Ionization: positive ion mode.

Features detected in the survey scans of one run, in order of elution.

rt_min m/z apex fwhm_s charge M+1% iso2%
14.10 483.412 1.3e1 14 - - -
14.10 187.923 1.3e1 16 - - -
14.10 641.491 1.0e1 11 - - -
14.10 600.458 4.1e0 9 - - -
14.11 133.929 5.1e0 10 - - -
14.13 100.957 1.2e1 7 - - -
14.13 642.492 7.1e0 5 - - -
14.13 536.188 3.0e0 15 - - -
14.16 111.518 1.3e1 11 - - -
14.16 704.543 8.1e0 7 - - -
14.16 125.968 6.1e0 10 - - -
14.18 156.987 9.1e0 12 - - -
14.18 597.445 6.8e0 8 - - -
14.20 183.920 4.1e0 7 - - -
14.22 615.472 2.2e1 10 - - -
14.22 282.277 7.1e0 7 - - -
14.22 119.952 5.1e0 6 - - -
14.23 540.434 1.5e1 13 - - -
14.25 103.957 9.1e0 9 - - -
14.25 185.927 9.1e0 8 - - -
14.25 137.965 9.1e0 6 - - -
14.25 585.472 5.1e0 7 - - -
14.28 352.310 8.1e0 6 - - -
14.28 293.870 7.2e0 5 - - -
14.28 421.341 6.1e0 9 - - -
14.30 159.963 4.1e0 8 - - -
14.32 428.384 1.2e1 7 - - -
14.32 458.420 9.1e0 8 - - -
14.33 102.092 1.2e1 14 - - -
14.33 135.971 8.1e0 12 - - -
14.33 641.504 7.1e0 7 - - -
14.33 761.595 6.1e0 11 - - -
14.35 377.321 1.6e1 9 - - -
14.35 452.388 1.5e1 11 - - -
14.35 408.366 1.4e1 9 - - -
14.35 149.930 1.2e1 23 - - -
14.35 528.424 1.0e1 16 - - -
14.35 267.266 7.7e0 8 - - -
14.35 172.988 7.1e0 9 - - -
14.35 704.528 4.4e0 11 - - -
14.35 281.241 4.1e0 10 - - -
14.37 656.280 8.1e0 6 - - -
14.39 391.799 5.1e0 13 - - -
14.40 659.516 1.7e1 9 - - -
14.40 141.957 1.5e1 10 - - -
14.40 149.022 1.2e1 31 - - -
14.40 181.929 5.1e0 8 - - -
14.42 628.493 1.1e1 9 - - -
14.42 927.247 6.1e0 12 - - -
14.44 672.523 1.0e1 13 - - -
14.44 153.130 8.1e0 16 - - -
14.47 133.975 2.5e1 24 - - -
14.47 281.048 1.0e1 17 - - -
14.47 660.522 6.1e0 8 - - -
14.49 284.913 1.1e1 15 - - -
14.49 482.826 1.0e1 5 - - -
14.49 187.926 9.1e0 10 - - -
14.49 615.465 8.1e0 8 - - -
14.49 641.467 6.1e0 6 - - -
14.49 186.927 5.1e0 10 - - -
14.50 297.083 1.5e1 7 - - -
14.50 102.509 1.0e1 32 - - -
14.50 201.968 4.1e0 6 - - -
14.54 482.397 2.0e1 7 - - -
14.54 139.986 1.9e1 16 - - -
14.54 338.337 1.3e1 17 - - -
14.54 572.446 6.1e0 11 - - -
14.54 116.963 5.1e0 9 - - -
14.56 452.393 1.4e1 10 - - -
14.56 128.030 1.1e1 18 - - -
14.56 118.965 5.1e0 4 - - -
14.56 102.009 5.1e0 10 - - -
14.57 487.367 5.1e0 5 - - -
14.59 427.379 2.1e1 9 - - -
14.61 716.548 1.1e1 13 - - -
14.61 540.429 6.1e0 6 - - -
14.62 556.436 5.1e0 6 - - -
14.62 137.967 5.1e0 10 - - -
14.66 438.384 1.0e1 7 - - -
14.66 440.357 9.1e0 6 - - -
14.66 597.464 6.3e0 14 - - -
14.67 391.285 1.5e1 11 - - -
14.67 482.404 1.5e1 7 - - -
14.69 570.464 2.8e1 9 - - -
14.69 158.956 5.1e0 7 - - -
14.69 113.018 4.1e0 8 - - -
14.69 282.215 4.1e0 8 - - -
14.71 730.535 5.1e0 9 - - -
14.73 391.278 1.6e1 22 - - -
14.73 149.930 1.4e1 13 - - -
14.73 628.489 9.1e0 7 - - -
14.74 147.930 1.2e1 11 - - -
14.74 103.960 7.1e0 3 - - -
14.74 336.305 6.1e0 8 - - -
14.76 427.375 1.4e1 9 - - -
14.76 392.285 1.3e1 7 - - -
14.78 267.268 7.1e0 17 - - -
14.79 528.417 1.2e1 9 - - -
14.79 573.431 4.1e0 13 - - -
14.81 394.353 6.1e0 10 - - -
14.81 102.124 5.1e0 7 - - -
14.83 283.274 1.7e1 9 - - -
14.83 149.023 1.4e1 10 - - -
14.84 252.856 5.1e0 5 - - -
14.86 482.401 1.7e1 9 - - -
14.86 703.539 1.2e1 10 - - -
14.86 659.522 8.1e0 6 - - -
14.86 291.879 5.1e0 12 - - -
14.88 102.092 1.2e1 8 - - -
14.88 408.361 7.5e0 8 - - -
14.88 111.515 5.1e0 4 - - -
14.90 141.961 1.9e1 9 - - -
14.90 338.335 1.3e1 7 - - -
14.90 628.497 8.1e0 9 - - -
14.90 108.904 8.1e0 10 - - -
14.91 672.525 8.2e0 8 - - -
14.91 537.182 5.1e0 9 - - -
14.93 244.887 1.2e1 16 - - -
14.95 498.397 7.1e0 8 - - -
14.95 660.520 6.1e0 7 - - -
14.96 482.407 1.6e1 7 - - -
14.98 746.562 1.3e1 14 - - -
14.98 928.245 1.3e1 11 - - -
14.98 484.369 1.0e1 7 - - -
15.00 336.328 8.1e0 11 - - -
15.00 572.429 6.1e0 7 - - -
15.00 790.604 5.8e0 7 - - -
15.00 458.427 5.1e0 8 - - -
15.01 102.128 1.4e1 12 - - -
15.01 183.963 1.1e1 11 - - -
15.01 392.279 1.0e1 8 - - -
15.01 128.031 6.1e0 6 - - -
15.01 174.956 5.1e0 7 - - -
15.01 917.435 4.6e0 7 - - -
15.01 350.327 4.1e0 7 - - -
15.01 575.401 4.1e0 8 - - -
15.03 527.432 8.1e0 9 - - -
15.03 186.982 8.1e0 6 - - -
15.05 101.011 2.6e1 11 - - -
15.07 103.959 8.1e0 19 - - -
15.07 158.962 8.1e0 7 - - -
15.08 106.907 1.0e1 5 - - -
15.08 401.282 6.1e0 9 - - -
15.08 717.560 6.1e0 6 - - -
15.10 245.881 2.7e1 34 - - -
15.10 145.956 2.4e1 19 - - -
15.10 171.151 1.1e1 6 - - -
15.10 159.970 7.1e0 6 - - -
15.10 122.078 4.1e0 10 - - -
15.12 427.376 1.7e1 21 - - -
15.12 103.956 1.5e1 6 - - -
15.12 440.358 1.1e1 7 - - -
15.12 659.514 1.0e1 8 - - -
15.12 286.903 7.1e0 8 - - -
15.12 703.512 5.1e0 12 - - -
15.13 313.901 1.1e1 7 - - -
15.13 137.965 1.1e1 12 - - -
15.15 338.343 2.0e1 15 - - -
15.15 702.528 2.0e1 27 - - -
15.15 153.127 1.0e1 12 - - -
15.15 108.518 7.1e0 12 - - -
15.17 101.964 2.4e1 5 - - -
15.17 658.517 1.9e1 5 - - -
15.17 100.960 1.2e1 42 - - -
15.17 256.266 1.1e1 9 - - -
15.17 716.548 9.1e0 8 - - -
15.18 135.969 1.6e1 18 - - -
15.18 144.982 1.5e1 14 - - -
15.18 279.153 6.3e0 7 - - -
15.18 483.388 5.1e0 5 - - -
15.20 715.198 1.9e1 12 - - -
15.20 100.422 8.1e0 9 - - -
15.22 658.513 1.9e1 8 - - -
15.22 391.286 1.7e1 6 - - -
15.22 111.518 1.3e1 14 - - -
15.22 172.987 1.0e1 27 - - -
15.22 302.896 8.1e0 16 - - -
15.22 240.887 4.1e0 11 - - -
15.24 927.246 1.7e1 17 1 65 -
15.24 396.332 9.1e0 11 - - -
15.24 108.518 7.1e0 12 - - -
15.24 119.960 6.5e0 6 - - -
15.25 102.088 2.4e1 8 - - -
15.29 622.274 2.6e1 6 - - -
15.29 147.932 2.6e1 38 - - -
15.29 284.908 2.0e1 8 - - -
15.29 536.166 1.9e1 24 - - -
15.29 620.253 1.7e1 5 - - -
15.29 106.905 1.1e1 15 - - -
15.29 133.927 7.1e0 7 - - -
15.30 520.139 2.3e1 6 - - -
15.30 102.507 9.1e0 27 - - -
15.30 124.965 9.1e0 17 - - -
15.30 187.120 7.1e0 3 - - -
15.30 171.145 5.2e0 7 - - -
15.32 108.518 7.1e0 12 - - -
15.32 1004.272 4.1e0 8 - - -
15.35 570.457 2.7e1 51 - - -
15.37 614.491 2.8e1 6 - - -
15.37 137.963 1.0e1 12 - - -
